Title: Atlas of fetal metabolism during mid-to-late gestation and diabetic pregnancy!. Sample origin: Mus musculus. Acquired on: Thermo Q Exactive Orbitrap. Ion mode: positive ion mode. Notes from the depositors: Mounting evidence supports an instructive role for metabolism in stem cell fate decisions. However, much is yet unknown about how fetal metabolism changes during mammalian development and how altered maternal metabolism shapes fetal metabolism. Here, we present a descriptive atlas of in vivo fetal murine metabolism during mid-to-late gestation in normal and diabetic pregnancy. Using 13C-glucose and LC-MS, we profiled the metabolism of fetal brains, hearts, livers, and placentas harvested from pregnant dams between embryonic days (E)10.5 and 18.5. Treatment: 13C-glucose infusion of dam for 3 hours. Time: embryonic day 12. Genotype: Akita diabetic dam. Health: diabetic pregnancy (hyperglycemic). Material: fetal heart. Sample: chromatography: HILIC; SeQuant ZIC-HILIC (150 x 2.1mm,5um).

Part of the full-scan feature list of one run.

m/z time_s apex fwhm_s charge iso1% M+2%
434.039 302 1.7e4 16 - - -
619.186 302 1.7e4 57 - - -
827.264 302 1.7e4 16 - - -
135.115 302 1.7e4 19 - - -
227.079 305 2.7e5 19 1 10 -
119.084 305 1.9e5 16 - - -
765.229 305 1.3e5 22 1 51 -
243.053 305 1.2e5 16 - - -
162.113 305 1.1e5 35 - - -
150.065 305 8.2e4 22 - - -
150.052 305 8.1e4 26 - - -
154.072 305 5.7e4 38 - - -
473.179 305 5.6e4 19 - - -
150.108 305 5.2e4 26 - - -
151.056 305 4.3e4 26 - - -
236.073 305 4.1e4 161 - - -
173.129 305 4.0e4 63 - - -
150.050 305 4.0e4 19 - - -
319.115 305 3.8e4 29 - - -
159.077 305 2.6e4 38 - - -
184.061 305 2.5e4 73 - - -
138.076 305 2.5e4 26 - - -
194.023 305 2.0e4 13 - - -
132.066 308 2.4e5 13 - - -
141.030 308 1.8e5 29 - - -
409.187 308 1.2e5 19 1 22 -
116.108 308 1.2e5 29 - - -
146.060 308 9.4e4 28 - - -
150.077 308 8.4e4 26 - - -
150.037 308 8.3e4 19 - - -
820.268 308 6.5e4 19 1 49 -
106.050 308 5.4e4 22 - - -
144.081 308 5.0e4 31 - - -
134.135 308 4.4e4 32 - - -
763.231 308 3.8e4 22 - - -
134.077 308 3.5e4 26 - - -
248.113 308 3.3e4 51 - - -
159.092 308 3.1e4 31 - - -
249.061 308 2.8e4 16 - - -
308.161 308 2.7e4 13 - - -
98.097 308 2.3e4 19 - - -
206.095 308 2.1e4 19 - - -
201.087 311 2.0e5 34 1 11 -
119.017 311 1.2e5 25 - - -
223.129 311 1.2e5 32 - - -
136.043 311 1.0e5 22 - - -
251.124 311 3.4e4 29 - - -
375.203 311 3.3e4 19 - - -
227.064 311 3.1e4 22 - - -
218.103 311 2.7e4 53 - - -
170.060 311 2.7e4 25 - - -
205.020 311 2.2e4 16 - - -
284.099 311 2.2e4 38 - - -
186.076 311 2.1e4 53 - - -
719.240 311 1.6e4 19 - - -
416.185 314 2.0e5 25 1 18 -
122.082 314 1.6e5 127 - - -
120.066 314 6.8e4 88 - - -
212.052 314 4.0e4 28 - - -
205.087 314 3.2e4 67 - - -
266.075 314 2.7e4 12 - - -
134.102 314 2.6e4 19 - - -
191.103 314 1.8e4 19 - - -
315.159 317 2.7e5 129 1 11 -
205.082 317 1.4e5 28 - - -
455.181 317 9.2e4 28 - - -
245.016 317 7.8e4 53 - - -
301.012 317 6.9e4 40 - - -
217.119 317 6.3e4 34 - - -
266.124 317 5.6e4 44 - - -
217.069 317 3.0e4 15 - - -
428.081 317 3.0e4 12 - - -
275.103 317 2.6e4 28 - - -
487.179 317 2.2e4 19 - - -
199.064 317 2.1e4 16 - - -
207.124 317 1.8e4 50 - - -
178.036 317 1.7e4 41 - - -
658.207 317 1.6e4 22 - - -
231.117 317 1.4e4 56 - - -
838.205 321 2.3e5 37 1 48 13
224.113 321 1.8e5 41 1 10 -
200.976 321 1.1e5 25 - - -
212.112 321 6.2e4 37 - - -
212.082 321 6.1e4 50 - - -
130.159 321 4.7e4 31 - - -
483.120 321 4.3e4 12 - - -
512.100 321 4.0e4 37 - - -
538.096 321 3.8e4 37 - - -
246.134 321 3.4e4 37 - - -
260.070 321 2.1e4 22 - - -
760.584 321 1.9e4 28 - - -
185.056 321 1.8e4 16 - - -
169.123 321 1.7e4 41 - - -
215.139 321 1.7e4 47 - - -
129.066 321 1.6e4 34 - - -
188.038 321 1.6e4 13 - - -
157.061 324 2.5e5 28 1 8 -
213.123 324 1.2e5 85 - - -
246.110 324 9.9e4 22 - - -
201.127 324 9.3e4 22 - - -
160.061 324 8.5e4 25 - - -
336.088 324 8.0e4 16 - - -
82.989 324 7.8e4 19 - - -
101.060 324 7.5e4 28 - - -
322.053 324 7.2e4 25 - - -
469.050 324 6.4e4 16 - - -
487.061 324 5.6e4 19 - - -
201.040 324 5.3e4 25 - - -
320.111 324 4.4e4 22 - - -
261.085 324 4.3e4 19 - - -
226.075 324 3.9e4 28 - - -
184.072 324 3.9e4 22 - - -
219.175 324 3.7e4 208 - - -
406.182 324 3.7e4 41 - - -
613.174 324 3.5e4 13 - - -
201.093 324 2.9e4 25 - - -
154.045 324 2.7e4 110 - - -
274.106 324 2.7e4 19 - - -
264.061 324 2.4e4 25 - - -
154.050 324 2.4e4 31 - - -
645.210 324 2.1e4 28 - - -
515.204 324 2.1e4 19 - - -
782.570 324 1.9e4 34 - - -
180.087 324 1.8e4 41 - - -
186.149 324 1.4e4 34 - - -
279.030 327 3.1e5 28 - - -
348.142 327 2.7e5 22 1 11 -
239.008 327 2.5e5 31 - - -
645.107 327 2.4e5 25 1 19 -
623.127 327 2.0e5 22 1 17 -
409.083 327 2.0e5 22 1 14 -
119.071 327 1.6e5 28 - - -
194.049 327 1.6e5 34 - - -
232.095 327 1.5e5 19 - - -
261.145 327 1.3e5 28 - - -
501.057 327 1.3e5 28 1 17 -
212.106 327 1.2e5 31 - - -
412.140 327 1.2e5 22 - - -
439.054 327 1.1e5 25 - - -
443.054 327 7.2e4 19 - - -
634.169 327 6.7e4 25 - - -
639.091 327 6.6e4 25 - - -
408.088 327 6.2e4 22 - - -
509.043 327 6.1e4 31 - - -
165.031 327 6.1e4 25 - - -
231.098 327 5.8e4 31 - - -
308.091 327 5.6e4 28 - - -
450.097 327 5.6e4 31 - - -
295.129 327 5.4e4 28 - - -
382.093 327 4.7e4 28 - - -
642.154 327 4.6e4 22 - - -
430.069 327 4.5e4 19 - - -
390.133 327 4.4e4 31 - - -
221.092 327 4.1e4 28 - - -
630.114 327 3.6e4 16 - - -
512.147 327 3.5e4 19 - - -
287.016 327 3.5e4 31 - - -
439.184 327 3.4e4 12 - - -
461.036 327 3.2e4 31 - - -
172.170 327 3.2e4 34 - - -
447.039 327 3.0e4 16 - - -
212.070 327 2.9e4 44 - - -
203.103 327 2.7e4 60 - - -
238.108 327 2.7e4 34 - - -
461.190 327 2.6e4 12 - - -
264.049 327 2.5e4 34 - - -
466.120 327 2.4e4 19 - - -
420.126 327 2.4e4 16 - - -
185.165 327 2.1e4 19 - - -
71.049 327 2.0e4 16 - - -
854.177 327 2.0e4 31 - - -
182.049 327 1.9e4 19 - - -
83.050 327 1.9e4 16 - - -
213.160 327 1.8e4 50 - - -
212.060 330 2.0e5 31 - - -
282.120 330 2.0e5 25 - - -
201.020 330 2.0e5 19 - - -
431.065 330 1.8e5 25 1 15 -
212.085 330 1.8e5 44 - - -
631.111 330 1.2e5 22 1 19 -
418.165 330 9.9e4 25 - - -
653.093 330 6.5e4 25 - - -
195.097 330 6.0e4 25 - - -
527.054 330 5.5e4 31 - - -
861.117 330 4.4e4 25 - - -
839.136 330 4.4e4 22 - - -
814.227 330 4.4e4 28 1 44 -
116.144 330 4.3e4 25 - - -
483.047 330 4.0e4 25 - - -
167.045 330 3.8e4 34 - - -
657.203 330 3.7e4 75 - - -
212.079 330 3.7e4 53 - - -
845.144 330 3.4e4 19 - - -
420.198 330 3.0e4 34 - - -
238.129 330 3.0e4 44 - - -
201.072 330 2.9e4 25 - - -
160.967 330 2.9e4 25 - - -
90.691 330 2.9e4 22 - - -
201.033 330 2.7e4 22 - - -
667.089 330 2.7e4 31 - - -
